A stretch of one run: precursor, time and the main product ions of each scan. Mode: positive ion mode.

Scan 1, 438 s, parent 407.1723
Major: [81.0709	83.0502	93.0709	95.0502	95.0866	97.0655	107.0865	109.0659	109.1018	119.0865	121.0656	121.1022	123.0813	135.0814	145.1021	149.0974	157.1017	161.0971	171.1172	241.1244	255.1394	283.1340	315.1601	329.1776	361.1655	371.1867	389.1514	389.2035]

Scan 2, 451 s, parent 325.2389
Major: [67.0554	69.0710	81.0709	86.0975	91.0552	93.0709	95.0865	101.0607	107.0864	109.1021	121.1020	123.0812	125.0970	133.1019	135.1175	138.1283	141.0916	141.1280	155.1072	234.1269	290.1888	325.2359]
Moderate: [71.0867	99.0814	109.0657	119.0863	123.1177	251.2011]

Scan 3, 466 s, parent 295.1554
Major: [69.0710	81.0709	84.0818	93.0709	95.0501	95.0865	105.0709	107.0864	109.0658	109.1021	119.0862	121.1020	123.0814	125.0968	126.0226	133.1019	137.0969	147.1174	161.0969	175.1124	189.1280	203.1073	217.1232	231.1387	235.1325	249.1474	277.1451	295.1568]

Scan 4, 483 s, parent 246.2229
Major: [246.2228]
Minor: [81.0710	93.0710	95.0866	105.0707	107.0865	109.0294	119.0864	121.1021	131.0863	133.1017	139.1124	145.1019	147.0812	159.0812	159.1176	163.0759	163.1126	173.0972	173.1332	187.0764	187.1126	191.0712	201.1284	205.1226	219.1380	229.0839	229.1219]

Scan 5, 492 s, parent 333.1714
Major: [287.1658	315.1609	333.1711]
Moderate: [81.0709	83.0502	88.0769	93.0710	95.0865	105.0706	107.0865	109.0658	109.1020	119.0864	121.1020	123.0812	133.1017	145.1019	157.1017	159.1175	171.1174	173.1334	185.1336	213.1287	227.1443	255.1388	269.1552	273.1501	315.1975]

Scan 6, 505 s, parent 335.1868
Major: [69.0711	70.0663	81.0711	95.0865	107.0865	109.0656	109.1020	123.0811	133.1018	317.1763	335.1871]
Moderate: [93.0709	97.0658	119.0862	121.1020	131.0861	135.0808	145.1018	149.0966	157.1021	159.1170	173.0968	215.1079	271.1705	275.1641	289.1812	303.1608	317.1398]

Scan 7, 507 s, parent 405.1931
Major: [81.0711	95.0865	107.0863	109.1022	119.0864	123.0812	133.1017	135.0815	387.1788	405.1881]
Moderate: [69.0710	83.0504	91.0553	93.0709	95.0502	97.0656	105.0710	109.0659	121.1019	135.1178	137.0971	145.1015	151.0759	157.1016	161.0970	171.1173	189.0919	299.1658]

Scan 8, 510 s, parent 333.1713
Major: [287.1658	315.1605	333.1712]
Moderate: [70.0663	81.0710	93.0709	95.0866	105.0709	107.0865	109.0657	109.1021	119.0863	121.1020	123.0811	133.1017	145.1021	147.0810	157.1021	159.1176	171.1180	185.1331	213.1286	227.1441	255.1396	269.1553	273.1502	297.1498	315.1976]

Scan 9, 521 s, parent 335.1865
Major: [70.0663	81.0710	95.0866	107.0865	109.0657	109.1021	119.0864	123.0813	145.1018	159.1179	229.1235	317.1766	335.1872]
Moderate: [69.0710	93.0710	97.0658	121.1020	131.0863	133.1021	157.1021	173.1330	215.1085	252.1496	257.1553	271.1708	275.1656	289.1814	299.1659]

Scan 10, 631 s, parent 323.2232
Major: [57.0711	67.0554	69.0710	72.0819	81.0709	83.0865	86.0975	93.0708	95.0865	107.0864	109.0658	109.1020	119.0863	121.1020	123.0812	123.1177	133.1019	135.1175	137.0967	149.0970	196.2068	273.1860	291.1969	305.2122	323.2229]
Moderate: [111.0813	131.0863	147.1175]

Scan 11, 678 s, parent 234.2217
Major: [234.2214]
Minor: [57.0708	67.0550	69.0707	81.0706	93.0704	95.0861	105.0704	107.0859	109.1015	119.0858	121.1014	123.0806	123.1170	133.1012	135.1168	137.0961	147.1168	159.1168	161.1324	175.1116	175.1479	177.1272	189.1638	193.1220	193.1584	217.1583	217.1941]

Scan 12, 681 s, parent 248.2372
Major: [248.2381]
Minor: [57.0708	69.0707	81.0706	93.0704	95.0860	107.0859	109.0652	109.1016	119.0858	121.1014	123.0806	123.1170	133.1011	135.1167	137.0960	145.1011	147.1168	161.1325	173.1325	189.1275	189.1637	193.1224	203.1794	213.1635	222.1851	231.1379	231.1741]

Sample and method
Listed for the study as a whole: Synechococcus, environmental samples
Mass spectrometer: Q Exactive
Method: Pos mode, MS2
Data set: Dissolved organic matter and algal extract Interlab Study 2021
